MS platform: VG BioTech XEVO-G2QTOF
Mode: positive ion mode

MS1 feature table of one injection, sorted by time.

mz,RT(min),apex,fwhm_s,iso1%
112.009,1.67,1.3e2,2,-
277.026,1.67,1.2e2,2,-
136.059,1.68,1.3e2,3,-
115.040,1.68,1.6e2,7,-
172.096,1.68,1.3e2,4,-
110.008,1.68,1.1e2,3,-
136.070,1.69,1.4e2,3,-
263.959,1.70,3.8e2,1,-
308.094,1.70,2.8e2,5,-
131.052,1.70,1.1e2,3,-
291.948,1.70,2.4e2,3,-
344.088,1.71,1.9e2,2,-
201.954,1.71,3.0e2,4,-
128.947,1.71,2.1e2,4,-
136.079,1.73,2.6e2,3,-
277.035,1.74,3.1e2,4,-
113.963,1.74,2.3e2,5,-
228.030,1.74,1.7e2,3,-
251.139,1.75,3.1e2,3,-
98.984,1.75,1.5e2,13,-
381.076,1.75,1.3e2,6,-
153.127,1.75,1.3e2,3,-
186.995,1.75,1.3e2,3,-
219.047,1.75,1.3e2,3,-
277.031,1.76,3.2e2,7,-
213.977,1.76,2.8e2,6,-
166.057,1.76,2.4e2,4,-
261.939,1.76,2.2e2,3,-
189.125,1.76,2.0e2,2,-
230.976,1.76,1.9e2,3,-
245.978,1.76,1.8e2,4,-
184.983,1.76,1.3e2,10,-
147.931,1.76,1.2e2,5,-
289.973,1.77,3.4e2,5,-
189.956,1.77,2.3e2,6,-
189.035,1.77,2.1e2,5,-
261.056,1.77,1.4e2,5,-
198.145,1.77,1.3e2,3,-
407.998,1.78,4.1e2,3,-
147.043,1.78,3.3e2,4,-
241.154,1.78,3.2e2,8,-
245.080,1.78,1.9e2,4,-
219.051,1.78,1.9e2,5,-
275.015,1.78,1.9e2,5,-
307.982,1.78,1.9e2,4,-
119.050,1.78,1.8e2,4,-
111.005,1.78,1.7e2,6,-
114.056,1.78,1.7e2,5,-
123.050,1.78,1.3e2,4,-
379.049,1.78,1.3e2,3,-
190.955,1.78,1.3e2,5,-
289.968,1.78,2.9e2,4,-
73.028,1.78,2.4e2,7,-
287.982,1.78,1.8e2,3,-
127.040,1.78,1.6e2,13,-
233.151,1.78,1.2e2,4,-
319.981,1.79,4.0e2,5,-
221.089,1.79,3.3e2,3,-
242.070,1.79,2.3e2,3,-
123.041,1.79,1.5e2,8,-
170.066,1.79,1.4e2,4,-
175.087,1.80,2.5e2,4,-
188.996,1.80,1.9e2,4,-
227.100,1.81,1.3e2,3,-
308.080,1.82,3.9e2,4,-
484.120,1.82,2.4e2,4,-
335.941,1.82,1.8e2,3,-
298.576,1.82,1.5e2,4,-
157.011,1.83,3.9e2,5,-
158.004,1.83,3.2e2,10,-
184.989,1.83,1.8e2,6,-
166.086,1.83,1.6e2,8,-
201.951,1.83,1.4e2,5,-
355.075,1.84,2.0e2,3,-
247.128,1.84,1.5e2,7,-
263.953,1.84,1.2e2,7,-
242.981,1.88,1.9e2,11,-
476.126,1.89,1.3e2,5,-
159.961,1.89,1.3e2,4,-
151.034,1.90,1.2e2,6,-
112.017,1.90,1.2e2,4,-
171.994,1.91,1.8e2,2,-
169.974,1.92,2.6e2,3,-
242.984,1.92,1.3e2,6,-
335.934,1.92,1.3e2,7,-
137.044,1.93,2.8e2,4,-
261.144,1.93,1.4e2,3,-
98.983,1.93,1.3e2,8,-
151.031,1.93,1.1e2,2,-
200.168,1.94,3.4e2,3,-
335.943,1.94,1.6e2,4,-
188.956,1.94,1.2e2,2,-
120.080,1.94,2.8e2,1,-
166.080,1.94,1.3e2,3,-
166.090,1.95,2.5e2,3,-
136.059,1.95,1.4e2,3,-
142.126,1.95,1.4e2,2,-
291.952,1.95,2.0e2,3,-
111.020,1.96,2.6e2,2,-
186.076,1.96,1.6e2,6,-
476.115,1.96,2.3e2,2,-
326.149,1.97,1.6e2,2,-
111.007,1.97,1.5e2,2,-
291.083,1.97,3.7e2,3,-
116.051,1.97,2.3e2,3,-
186.955,1.97,2.7e2,7,-
113.962,1.97,2.1e2,5,-
147.027,1.97,1.7e2,5,-
204.982,1.97,1.6e2,2,-
96.959,1.97,1.2e2,3,-
326.132,1.97,1.2e2,2,-
229.152,1.97,1.2e2,2,-
75.027,1.97,1.1e2,1,-
261.144,1.98,1.8e2,1,-
110.018,1.98,2.1e2,3,-
326.140,1.98,2.0e2,2,-
237.088,1.98,1.4e2,5,-
307.086,1.99,4.1e2,1,-
147.930,1.99,1.5e2,3,-
114.055,1.99,1.3e2,4,-
145.052,1.99,1.5e2,5,-
182.984,1.99,3.0e2,3,-
148.060,1.99,2.6e2,4,-
171.994,1.99,2.2e2,1,-
261.141,1.99,1.9e2,1,-
151.035,1.99,1.6e2,4,-
154.990,1.99,1.5e2,1,-
111.983,1.99,1.3e2,3,-
253.126,1.99,1.2e2,4,-
130.048,2.00,2.7e2,6,-
130.007,2.00,2.1e2,1,-
147.030,2.00,1.4e2,3,-
139.988,2.00,1.1e2,3,-
308.086,2.00,3.3e2,2,-
94.045,2.00,2.1e2,2,-
156.967,2.00,1.7e2,5,-
125.066,2.00,1.1e2,3,-
175.084,2.03,3.5e2,3,-
110.018,2.03,3.1e2,3,-
242.983,2.03,1.6e2,3,-
152.053,2.03,1.1e2,2,-
166.085,2.03,4.2e2,8,-
163.038,2.03,1.3e2,3,-
158.002,2.03,4.2e2,6,-
163.090,2.03,3.7e2,4,-
186.958,2.03,2.7e2,2,-
375.225,2.03,1.3e2,3,-
156.965,2.03,1.2e2,4,-
157.012,2.04,2.3e2,10,-
306.100,2.04,3.4e2,3,-
212.090,2.04,1.2e2,3,-
230.097,2.05,1.5e2,3,-
237.646,2.05,1.5e2,2,-
477.125,2.05,1.4e2,2,-
148.065,2.05,1.3e2,2,-
230.943,2.05,1.2e2,3,-
130.050,2.06,2.1e2,6,-
209.092,2.06,1.5e2,3,-
130.961,2.06,3.3e2,2,-
149.931,2.06,2.0e2,1,-
120.079,2.06,2.2e2,7,-
112.018,2.06,1.3e2,7,-
145.048,2.07,1.8e2,2,-
253.119,2.07,1.8e2,2,-
154.985,2.07,1.9e2,1,-
310.184,2.07,1.6e2,1,-
282.155,2.07,1.6e2,2,-
153.136,2.07,1.3e2,2,-
85.027,2.07,1.2e2,1,-
476.121,2.07,2.8e2,5,-
139.001,2.07,2.8e2,7,-
308.082,2.07,2.1e2,3,-
306.038,2.08,1.6e2,2,-
184.985,2.08,1.8e2,5,-
271.080,2.08,1.7e2,1,-
125.065,2.08,1.3e2,1,-
147.933,2.08,1.1e2,2,-
303.089,2.09,3.0e2,2,-
148.058,2.09,1.8e2,2,-
371.145,2.09,1.5e2,3,-
127.041,2.09,1.2e2,2,-
171.992,2.10,2.7e2,5,-
158.005,2.11,3.6e2,3,-
242.980,2.11,1.9e2,2,-
130.005,2.11,1.6e2,4,-
199.986,2.11,1.5e2,4,-
139.036,2.11,1.5e2,2,-
103.075,2.11,1.2e2,1,-
85.065,2.11,1.2e2,1,-
201.955,2.11,1.2e2,3,-
209.045,2.12,2.9e2,1,-
606.237,2.12,2.2e2,3,-
308.095,2.12,1.4e2,3,-
335.939,2.12,1.2e2,2,-
148.060,2.12,1.7e2,2,-
217.155,2.12,1.2e2,3,-
113.060,2.13,1.9e2,1,-
209.092,2.13,1.4e2,2,-
409.051,2.13,1.2e2,2,-
147.030,2.13,1.6e2,3,-
